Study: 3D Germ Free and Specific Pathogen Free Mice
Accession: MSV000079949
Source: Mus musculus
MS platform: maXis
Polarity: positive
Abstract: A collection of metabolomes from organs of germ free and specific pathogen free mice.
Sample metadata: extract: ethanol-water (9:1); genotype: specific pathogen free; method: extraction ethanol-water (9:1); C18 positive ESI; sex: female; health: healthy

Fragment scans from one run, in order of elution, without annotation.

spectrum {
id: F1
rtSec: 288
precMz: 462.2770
86.0027	9
121.0984	10
126.0231	16
126.0435	8
127.0320	11
151.0149	10
152.0057	15
159.1136	10
163.0213	12
170.0762	15
185.0988	100
186.0999	18
187.1097	9
207.1051	9
227.1855	11
229.0893	53
230.0885	32
231.0822	10
232.0945	10
248.0916	10
261.1205	10
281.1957	8
330.9807	11
331.2122	9
345.2683	9
362.2223	11
384.0572	9
396.0585	8
}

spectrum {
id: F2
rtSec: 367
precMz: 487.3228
134.9989	15
140.0715	10
149.0935	9
169.0607	9
172.0957	13
176.9750	14
177.1310	10
207.2164	10
226.9964	12
241.0625	10
250.9518	9
253.1387	11
263.1445	9
273.0944	10
273.1634	11
285.2364	9
326.9386	9
336.0225	14
340.8313	14
358.9001	9
359.0281	10
387.1560	8
413.3201	11
416.0282	11
445.2743	11
446.2661	9
456.9960	12
487.3237	100
}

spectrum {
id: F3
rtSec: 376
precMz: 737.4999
142.9494	11
151.9837	8
153.0467	10
175.1341	10
184.1035	10
221.0817	12
241.7699	9
246.0791	10
258.1096	8
297.1354	8
302.1315	13
338.1541	10
382.4185	8
394.1378	9
395.3384	10
397.4162	8
437.1914	48
438.1853	8
476.2452	8
505.3022	10
538.1531	9
568.3170	8
598.4861	10
636.1661	11
644.1126	9
686.0989	8
704.2538	9
737.5010	100
}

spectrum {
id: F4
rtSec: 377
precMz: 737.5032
110.0699	10
126.9470	8
142.9498	8
185.1277	7
194.1136	7
203.1028	9
211.1356	8
241.0818	7
293.1780	7
323.2623	10
343.1225	8
381.2349	7
437.1925	30
441.0839	7
461.1629	10
479.1444	7
507.1462	7
511.6012	9
564.0379	7
587.8947	8
591.3073	7
638.0745	13
641.3022	7
650.9785	7
704.2452	8
713.3372	8
733.6547	10
737.5055	100
}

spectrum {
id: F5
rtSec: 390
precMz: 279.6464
91.0558	24
93.0660	28
109.1041	24
117.0702	30
118.9293	21
121.0174	23
124.9997	100
133.0292	23
136.9272	30
139.0032	21
139.0313	25
147.1146	25
154.9419	35
166.0665	21
172.9496	50
175.1446	23
179.0864	22
181.0204	44
184.0733	97
193.0924	23
199.9839	29
204.0921	21
218.1166	35
232.8712	25
233.1322	30
235.0682	35
240.0958	71
277.2593	25
}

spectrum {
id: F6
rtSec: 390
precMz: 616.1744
184.0723	23
203.0796	10
223.0604	10
227.1343	12
263.9933	13
269.0624	10
269.2287	11
282.2787	19
295.1171	11
299.1673	12
303.9482	10
337.1045	24
337.2919	10
338.0956	10
339.1198	10
350.9014	13
365.1713	10
367.1454	10
367.2064	12
380.9777	9
446.1949	13
450.9439	11
451.1930	10
458.9914	12
543.1448	10
557.1622	36
571.3111	12
616.1787	100
}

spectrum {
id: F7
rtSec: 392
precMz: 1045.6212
184.0728	44
185.0765	7
215.1515	4
296.0946	4
361.2758	4
385.2381	5
385.2775	5
473.2005	6
476.1975	4
481.2209	4
483.2540	5
520.3359	100
520.5184	6
521.3423	39
522.3417	8
526.3214	4
541.9688	4
542.3198	21
543.3287	9
543.4368	6
544.3414	31
545.3400	10
548.2731	7
566.3157	14
590.3152	4
592.2583	4
606.3118	4
1040.6753	5
}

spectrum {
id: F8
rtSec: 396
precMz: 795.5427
104.1093	21
113.9915	12
175.1400	15
184.0685	19
271.1962	17
302.1803	11
368.3123	13
407.2651	12
445.1464	14
457.2263	12
462.2002	15
481.2258	12
481.2607	11
483.2455	21
484.2589	15
497.1986	11
502.3214	14
503.1897	15
507.2485	15
515.9937	13
519.1774	12
520.3413	27
524.3082	12
542.3227	39
549.2733	16
569.3354	19
570.2562	13
795.5425	100
}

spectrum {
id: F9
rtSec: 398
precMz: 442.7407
99.9287	43
103.0406	35
106.0424	35
107.0088	31
139.0289	33
142.9992	33
144.0685	27
166.9121	37
172.1375	25
180.9586	33
184.0741	50
191.0345	34
205.1527	25
211.1696	35
226.1467	28
240.0967	32
245.0075	27
274.1167	37
296.0637	34
304.1496	80
305.1415	44
356.2727	26
367.1863	100
377.1384	32
404.1414	30
427.1503	33
428.3878	43
428.7170	30
}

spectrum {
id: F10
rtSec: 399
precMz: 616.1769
95.0886	13
187.0825	9
227.0836	11
236.1560	13
255.2054	9
267.1226	11
274.1338	10
286.9941	10
323.1437	9
326.0590	10
337.1490	10
339.1383	14
344.1500	13
359.2057	12
361.8364	9
437.1991	15
459.1707	14
474.2175	10
497.2870	9
535.2245	10
536.0204	11
550.0886	11
553.3804	9
557.1635	48
613.2679	10
613.3664	12
614.1967	18
616.1747	100
}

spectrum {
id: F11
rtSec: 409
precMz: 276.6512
91.0558	11
96.0875	12
97.0623	12
104.1047	11
109.0979	11
117.0736	12
121.0283	14
121.0458	11
133.8398	11
135.0730	11
148.9698	10
149.0233	100
150.0244	12
162.0683	8
165.1295	11
176.0402	10
179.1077	11
186.9927	8
191.0825	13
196.1374	10
203.0796	10
205.1016	10
218.1212	8
224.1279	25
233.1391	10
242.1039	11
256.0093	8
274.2704	9
}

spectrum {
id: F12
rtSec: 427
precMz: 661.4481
123.1213	10
140.0692	12
149.8785	10
184.0684	12
189.1079	9
209.1351	12
222.9297	11
237.1067	9
246.8997	9
276.1679	8
303.2415	10
307.1866	11
313.0395	10
315.2203	9
343.2061	10
364.2714	9
366.2279	9
381.2919	12
391.2428	9
401.2015	9
405.2930	12
419.2659	10
453.0652	8
469.2562	9
484.2779	9
567.1231	8
570.9973	11
661.4468	100
}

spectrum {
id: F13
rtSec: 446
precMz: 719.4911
147.0836	13
165.0965	9
171.1403	10
184.0702	16
209.1212	11
267.0970	13
283.1827	12
300.8549	9
349.2824	11
360.2352	14
361.9728	11
362.8167	9
369.1827	12
380.8503	10
381.2383	11
443.2654	11
447.2417	10
458.8899	11
493.4294	12
495.0513	11
540.2032	10
556.4151	11
559.2556	12
578.2843	11
610.1562	11
658.3373	12
668.9169	10
719.4944	100
}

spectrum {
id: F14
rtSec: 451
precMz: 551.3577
72.0069	9
116.0682	10
142.0599	7
142.9355	7
184.0744	13
185.1141	8
186.0871	8
199.0947	7
221.1165	7
225.9980	7
258.1166	7
273.1610	7
274.1475	8
341.3280	8
391.8690	8
431.2368	7
465.2701	7
479.2636	7
489.2417	8
489.2837	10
490.3009	8
492.2850	7
494.2296	7
517.0833	8
518.8295	8
541.8499	7
549.3160	8
551.3567	100
}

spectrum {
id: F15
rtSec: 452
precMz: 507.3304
83.0079	10
89.0602	9
143.0710	8
157.8126	8
163.1511	8
164.9588	10
181.0661	8
199.0242	8
203.1679	11
212.1477	8
215.0967	11
220.0283	8
221.0408	14
241.1651	8
259.0724	10
274.1080	9
279.0569	8
301.1414	9
359.1950	8
367.3292	8
373.1814	8
417.1818	10
439.2405	9
456.9507	10
462.2777	11
491.4317	8
504.2857	9
507.3298	100
}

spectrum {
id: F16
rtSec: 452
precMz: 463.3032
123.0666	14
124.0808	12
157.1042	9
177.0787	10
187.0720	12
193.1233	11
198.9597	11
201.1274	13
211.0634	10
216.0920	14
217.1247	16
224.0091	12
243.0177	9
292.2360	11
293.1882	15
301.1414	10
318.9593	11
320.1639	9
331.1946	12
345.1913	13
345.2327	11
364.2232	10
366.9788	9
383.1585	12
386.1722	14
415.2635	9
420.1835	11
463.3025	100
}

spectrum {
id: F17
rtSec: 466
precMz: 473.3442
86.1004	8
135.0823	7
173.1354	10
184.9543	5
193.0457	16
217.1537	7
230.0620	6
232.0502	8
232.1016	8
235.1095	8
251.0529	5
300.9961	9
307.2359	5
325.2663	5
330.7096	6
340.2302	7
342.1689	7
343.2325	8
354.3060	7
362.2904	6
371.1752	5
376.9883	7
397.2026	6
413.1794	7
415.2993	6
467.1880	6
471.3261	5
473.3444	100
}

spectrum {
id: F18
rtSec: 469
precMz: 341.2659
106.0800	8
109.1000	14
116.0680	14
116.9843	9
134.0861	12
141.0734	9
143.0875	11
144.0902	11
145.0989	8
169.0998	16
171.1247	9
174.0390	10
177.1313	13
211.1352	9
215.1080	6
216.9867	7
240.2241	9
248.9534	8
251.1380	8
254.2188	7
267.1911	7
269.2029	13
283.2698	9
289.2527	7
296.3002	6
305.1141	7
341.2655	100
}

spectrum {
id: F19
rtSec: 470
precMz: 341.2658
91.0540	10
95.0828	9
100.0740	4
105.0358	8
106.0856	9
108.0912	13
133.0018	11
139.1088	8
141.0687	10
142.0762	9
161.1335	9
163.0696	7
165.0198	8
185.0084	4
185.1301	10
197.1355	7
207.1194	10
221.1322	6
251.8157	10
265.2483	7
283.2562	11
292.2015	8
296.2933	6
307.2881	8
314.1771	12
323.1796	7
339.2483	4
341.2645	100
}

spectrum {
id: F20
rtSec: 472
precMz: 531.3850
106.9965	7
115.0252	8
142.9732	9
143.0169	16
146.0126	8
180.8972	7
194.1215	7
203.0854	7
216.1441	6
226.1529	9
231.1062	7
233.1354	7
235.1368	6
249.1823	8
256.1653	7
302.1386	10
321.2526	8
329.2109	7
331.1867	8
351.2480	7
412.7994	8
415.2222	7
469.2308	7
472.3190	8
475.2612	8
519.7117	7
529.2490	9
531.3865	100
}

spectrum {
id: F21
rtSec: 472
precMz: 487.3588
91.0520	7
108.0416	7
111.1149	9
127.9948	7
132.1069	7
133.0820	8
163.0796	8
173.0935	8
194.9422	7
197.0767	8
201.1467	8
212.1125	7
213.0081	8
229.1612	10
268.1308	10
285.9893	6
312.1893	6
312.2665	6
321.2169	7
358.1289	8
364.2604	7
377.2931	7
389.1733	9
395.8961	7
471.2482	7
479.8267	6
485.4296	6
487.3572	100
}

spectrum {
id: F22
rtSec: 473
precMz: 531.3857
89.0037	9
115.0358	9
135.0059	9
143.0166	30
145.0221	8
161.0248	7
164.8230	7
184.0684	8
214.1642	9
231.0970	8
232.0287	9
233.1261	8
263.1349	7
268.1860	9
278.1321	8
280.0798	9
281.1238	11
297.1798	9
307.7444	8
329.2107	9
329.2575	8
348.2811	9
354.1223	9
358.1813	9
418.2044	10
511.1682	8
525.0178	8
531.3846	100
}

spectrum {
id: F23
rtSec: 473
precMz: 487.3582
107.0499	7
124.9411	5
137.0228	4
164.9303	5
169.1048	5
193.0786	4
201.0789	4
211.9648	4
214.1613	6
250.1055	6
253.1199	5
267.2005	5
283.0786	7
291.2505	4
301.1372	4
329.2034	5
341.2132	4
343.1326	4
356.1451	4
376.1354	5
393.1439	6
427.2202	5
431.1819	5
456.3845	5
459.2980	4
472.3878	5
478.3297	4
487.3595	100
}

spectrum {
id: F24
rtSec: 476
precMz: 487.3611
123.0380	7
147.0814	8
167.9235	11
184.1068	5
187.1455	8
194.1386	12
197.0773	6
217.0868	9
219.1771	9
222.9751	7
223.0998	6
236.9974	6
243.1357	7
244.0199	6
250.9495	7
298.2647	7
336.9791	10
348.2934	7
361.0814	7
363.8252	8
368.2153	8
398.3532	5
409.2098	7
429.1343	8
443.2619	6
449.1700	5
449.2037	6
487.3605	100
}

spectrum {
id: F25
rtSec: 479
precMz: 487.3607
59.0666	13
124.0829	12
136.1101	11
158.0697	11
167.0690	8
173.1328	10
191.1282	9
209.1154	9
235.1705	11
264.1197	13
281.2058	10
291.2339	12
293.3580	10
294.1075	10
311.2629	10
315.2244	9
350.9466	9
365.1414	8
367.1930	14
368.1979	12
376.2466	8
406.3149	11
409.3377	9
423.3238	25
484.4144	9
484.9177	11
485.2154	11
487.3610	100
}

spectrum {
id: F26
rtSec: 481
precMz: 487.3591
82.9407	9
135.0545	11
139.1087	9
190.1271	11
192.1394	9
199.1444	9
207.1680	8
209.0779	9
236.1224	12
251.1253	9
257.1047	10
268.8214	9
279.2357	10
305.1557	12
307.1800	8
311.1050	8
314.1241	8
316.1531	9
337.2018	23
366.3463	10
367.2219	12
367.7134	8
373.2729	8
378.1851	8
404.2057	8
407.1445	9
413.2560	8
487.3591	100
}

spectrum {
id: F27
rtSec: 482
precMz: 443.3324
115.0572	16
131.0830	10
137.0951	13
145.1013	10
146.0799	9
149.1301	13
150.1343	9
156.9968	11
157.0865	11
162.0633	11
163.1330	11
170.1223	16
178.1195	10
181.0791	10
181.1139	11
189.1655	12
191.1721	10
289.1816	9
309.0747	12
324.3133	12
376.2398	11
377.2623	9
377.2893	9
437.4833	12
441.1624	10
441.2292	10
441.2960	10
443.3340	100
}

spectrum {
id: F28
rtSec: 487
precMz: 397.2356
54.0317	42
82.9462	35
95.0829	34
105.0684	31
107.0851	65
109.1084	39
131.0172	35
139.0713	34
141.0215	26
149.0210	37
151.0394	29
153.0272	26
167.0716	32
169.0068	34
204.1833	28
269.2259	35
271.0948	31
276.3172	34
285.1114	100
319.1968	25
323.2052	26
324.2169	27
330.3844	37
353.3714	28
377.2278	27
379.3117	65
395.1414	31
397.2365	83
}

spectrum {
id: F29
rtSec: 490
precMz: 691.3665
106.9656	11
139.0266	13
140.0928	12
171.1297	18
183.1016	13
184.0719	22
208.0271	12
216.1733	13
219.1000	12
229.0919	13
278.9367	13
335.2548	38
337.2501	13
340.8242	12
341.2463	12
347.1988	11
377.2621	22
378.2954	11
387.1797	11
410.2185	13
435.2491	12
451.1340	13
499.3723	13
589.4318	15
634.0021	11
689.3541	12
689.4485	15
691.3597	100
}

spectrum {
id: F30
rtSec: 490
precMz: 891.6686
106.9677	7
115.0849	7
206.9390	6
233.1808	6
261.1460	8
277.1667	6
367.1836	6
374.1646	6
375.2763	8
379.3151	7
380.2201	6
397.2379	6
422.3082	7
427.2860	6
445.1669	6
452.1310	7
457.2939	7
465.1832	7
473.3216	8
517.0638	6
520.2736	7
537.0331	9
537.3937	100
537.4966	7
538.3961	15
539.3950	13
541.3998	6
553.5157	6
}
